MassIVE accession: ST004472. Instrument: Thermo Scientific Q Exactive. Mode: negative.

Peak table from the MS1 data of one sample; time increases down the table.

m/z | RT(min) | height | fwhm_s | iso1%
72.993 | 16.49 | 1.1e5 | 129 | -
138.019 | 16.52 | 3.8e5 | 3 | -
141.071 | 16.52 | 4.9e5 | 5 | -
96.939 | 16.52 | 4.7e5 | 3 | -
140.964 | 16.52 | 4.7e5 | 5 | -
196.894 | 16.52 | 1.3e5 | 22 | -
129.019 | 16.54 | 1.9e5 | 33 | -
78.937 | 16.54 | 1.7e5 | 9 | -
412.882 | 16.54 | 1.4e5 | 40 | -
141.069 | 16.55 | 4.6e5 | 4 | -
203.023 | 16.55 | 2.7e5 | 134 | -
78.981 | 16.55 | 1.7e5 | 4 | -
87.009 | 16.56 | 2.7e5 | 5 | -
173.009 | 16.56 | 2.6e5 | 35 | -
194.029 | 16.56 | 2.5e5 | 34 | -
292.923 | 16.58 | 1.9e5 | 33 | -
159.965 | 16.58 | 1.3e5 | 52 | -
96.939 | 16.58 | 5.4e5 | 3 | -
190.936 | 16.58 | 3.0e5 | 4 | -
97.000 | 16.60 | 5.2e5 | 3 | -
191.104 | 16.60 | 2.8e5 | 9 | -
78.981 | 16.60 | 1.7e5 | 4 | -
141.070 | 16.61 | 4.7e5 | 1 | -
78.937 | 16.62 | 1.7e5 | 3 | -
131.034 | 16.62 | 1.3e5 | 1 | -
134.894 | 16.62 | 2.4e5 | 24 | -
97.000 | 16.63 | 4.9e5 | 5 | -
141.070 | 16.63 | 4.4e5 | 8 | -
87.008 | 16.63 | 2.4e5 | 1 | -
101.024 | 16.66 | 2.5e5 | 10 | -
96.938 | 16.67 | 4.4e5 | 5 | -
140.962 | 16.67 | 4.0e5 | 5 | -
190.933 | 16.67 | 2.4e5 | 5 | -
78.936 | 16.67 | 1.5e5 | 5 | -
131.034 | 16.67 | 1.1e5 | 3 | -
78.981 | 16.69 | 1.5e5 | 4 | -
251.041 | 16.70 | 2.2e5 | 28 | -
141.071 | 16.72 | 3.6e5 | 2 | -
78.981 | 16.72 | 1.4e5 | 2 | -
229.059 | 16.72 | 1.3e5 | 24 | -
96.939 | 16.73 | 4.4e5 | 2 | -
190.936 | 16.73 | 2.2e5 | 2 | -
131.035 | 16.73 | 1.6e5 | 13 | -
78.937 | 16.73 | 1.5e5 | 2 | -
132.086 | 16.74 | 4.4e5 | 33 | -
141.069 | 16.74 | 4.0e5 | 5 | -
78.981 | 16.74 | 1.4e5 | 3 | -
97.000 | 16.75 | 4.1e5 | 4 | -
96.938 | 16.75 | 4.1e5 | 2 | -
85.999 | 16.76 | 3.2e5 | 92 | -
191.102 | 16.76 | 2.0e5 | 5 | -
213.085 | 16.76 | 4.5e5 | 30 | 9
122.033 | 16.83 | 1.6e5 | 149 | -
190.934 | 16.84 | 1.8e5 | 3 | -
141.070 | 16.86 | 3.8e5 | 5 | -
78.981 | 16.86 | 1.4e5 | 6 | -
101.024 | 16.88 | 2.3e5 | 2 | -
96.999 | 16.88 | 2.4e5 | 3 | -
191.101 | 16.88 | 1.2e5 | 2 | -
140.964 | 16.91 | 3.2e5 | 5 | -
134.894 | 16.92 | 2.3e5 | 9 | -
141.070 | 16.93 | 3.6e5 | 5 | -
97.000 | 16.93 | 3.5e5 | 3 | -
78.981 | 16.93 | 1.2e5 | 5 | -
154.947 | 16.95 | 1.1e5 | 21 | -
96.938 | 16.95 | 1.6e5 | 3 | -
97.000 | 16.99 | 3.2e5 | 5 | -
131.035 | 17.01 | 1.2e5 | 11 | -
190.934 | 17.01 | 1.6e5 | 6 | -
191.102 | 17.04 | 1.4e5 | 3 | -
134.894 | 17.06 | 2.3e5 | 20 | -
97.000 | 17.14 | 2.9e5 | 9 | -
96.999 | 17.16 | 2.6e5 | 2 | -
141.071 | 17.18 | 2.9e5 | 3 | -
115.040 | 17.19 | 4.4e5 | 123 | -
190.936 | 17.19 | 1.5e5 | 7 | -
140.964 | 17.19 | 3.1e5 | 6 | -
101.024 | 17.19 | 2.4e5 | 26 | -
131.034 | 17.20 | 1.2e5 | 2 | -
145.155 | 17.20 | 1.1e5 | 3 | -
141.070 | 17.22 | 2.9e5 | 1 | -
96.999 | 17.22 | 2.7e5 | 2 | -
140.962 | 17.22 | 2.2e5 | 2 | -
96.938 | 17.22 | 2.1e5 | 2 | -
145.153 | 17.22 | 1.8e5 | 1 | -
145.041 | 17.22 | 1.2e5 | 2 | -
141.071 | 17.23 | 2.6e5 | 2 | -
97.000 | 17.23 | 2.4e5 | 2 | -
140.963 | 17.25 | 2.9e5 | 5 | -
96.939 | 17.25 | 2.8e5 | 5 | -
131.034 | 17.25 | 1.1e5 | 6 | -
145.152 | 17.29 | 2.5e5 | 3 | -
141.069 | 17.29 | 2.2e5 | 4 | -
96.999 | 17.29 | 2.2e5 | 4 | -
145.042 | 17.30 | 3.1e5 | 5 | -
313.185 | 17.31 | 1.1e5 | 18 | -
227.101 | 17.32 | 9.3e5 | 26 | 9
141.070 | 17.32 | 2.7e5 | 6 | -
97.000 | 17.32 | 2.6e5 | 7 | -
265.057 | 17.33 | 4.4e5 | 26 | -
241.086 | 17.33 | 2.4e5 | 28 | -
140.962 | 17.34 | 2.6e5 | 2 | -
96.938 | 17.34 | 2.6e5 | 2 | -
96.999 | 17.34 | 1.4e5 | 1 | -
141.068 | 17.34 | 1.5e5 | 2 | -
136.991 | 17.34 | 1.2e5 | 92 | -
146.965 | 17.37 | 8.1e5 | 27 | -
145.154 | 17.37 | 3.2e5 | 7 | 7
154.947 | 17.38 | 1.7e5 | 38 | -
278.000 | 17.39 | 3.5e5 | 42 | -
243.075 | 17.39 | 2.7e5 | 29 | -
385.015 | 17.39 | 1.3e5 | 26 | -
145.043 | 17.40 | 3.2e5 | 3 | -
140.964 | 17.40 | 2.5e5 | 5 | -
96.939 | 17.40 | 2.5e5 | 5 | -
320.047 | 17.40 | 1.2e5 | 33 | -
145.153 | 17.42 | 2.9e5 | 2 | -
145.041 | 17.42 | 2.7e5 | 3 | -
141.069 | 17.42 | 2.4e5 | 1 | -
96.999 | 17.42 | 2.4e5 | 3 | -
140.962 | 17.42 | 2.2e5 | 3 | -
96.938 | 17.42 | 2.1e5 | 3 | -
196.994 | 17.42 | 1.5e5 | 62 | -
172.957 | 17.43 | 3.6e5 | 68 | -
145.042 | 17.44 | 2.9e5 | 4 | -
96.939 | 17.44 | 2.5e5 | 4 | -
141.071 | 17.46 | 2.5e5 | 5 | -
140.963 | 17.47 | 2.5e5 | 4 | -
76.970 | 17.50 | 2.2e5 | 75 | -
141.069 | 17.51 | 2.5e5 | 4 | -
96.999 | 17.51 | 2.4e5 | 3 | -
129.055 | 17.51 | 2.0e5 | 148 | -
101.024 | 17.52 | 2.1e5 | 5 | -
156.001 | 17.52 | 2.2e5 | 102 | -
156.005 | 17.53 | 1.1e5 | 76 | -
247.989 | 17.55 | 1.3e5 | 44 | -
89.024 | 17.59 | 3.7e5 | 87 | -
145.043 | 17.60 | 2.0e5 | 7 | -
141.070 | 17.63 | 2.4e5 | 11 | -
145.154 | 17.63 | 1.9e5 | 8 | -
313.930 | 17.63 | 1.3e5 | 58 | -
138.019 | 17.64 | 4.8e5 | 86 | -
235.953 | 17.67 | 5.2e5 | 61 | -
154.947 | 17.68 | 1.4e5 | 2 | -
190.934 | 17.69 | 1.9e5 | 7 | -
141.069 | 17.69 | 1.6e5 | 3 | -
101.024 | 17.70 | 2.3e5 | 13 | 7
140.964 | 17.70 | 2.3e5 | 14 | -
156.998 | 17.70 | 1.5e5 | 68 | -
140.965 | 17.71 | 1.2e5 | 3 | -
97.000 | 17.71 | 2.5e5 | 2 | -
154.947 | 17.72 | 1.6e5 | 8 | -
236.952 | 17.72 | 2.4e5 | 63 | -
97.000 | 17.74 | 2.5e5 | 8 | -
134.894 | 17.78 | 2.0e5 | 11 | -
191.102 | 17.79 | 1.7e5 | 10 | -
194.905 | 17.82 | 5.8e5 | 63 | -
96.939 | 17.82 | 2.5e5 | 3 | -
96.999 | 17.82 | 2.3e5 | 5 | -
101.024 | 17.82 | 2.1e5 | 3 | -
191.106 | 17.85 | 1.9e5 | 8 | -
97.000 | 17.85 | 2.5e5 | 4 | -
141.070 | 17.85 | 2.0e5 | 8 | -
87.009 | 17.86 | 2.3e5 | 13 | -
85.029 | 17.88 | 1.4e5 | 29 | -
154.947 | 17.88 | 1.3e5 | 7 | -
193.023 | 17.89 | 2.6e5 | 18 | -
96.999 | 17.89 | 2.3e5 | 5 | -
198.983 | 17.89 | 2.1e5 | 111 | -
96.938 | 17.90 | 2.3e5 | 6 | -
101.024 | 17.90 | 2.2e5 | 8 | -
96.939 | 17.92 | 2.5e5 | 3 | -
174.946 | 17.94 | 9.0e5 | 113 | -
254.913 | 17.95 | 1.4e5 | 18 | -
294.993 | 17.95 | 1.1e5 | 14 | -
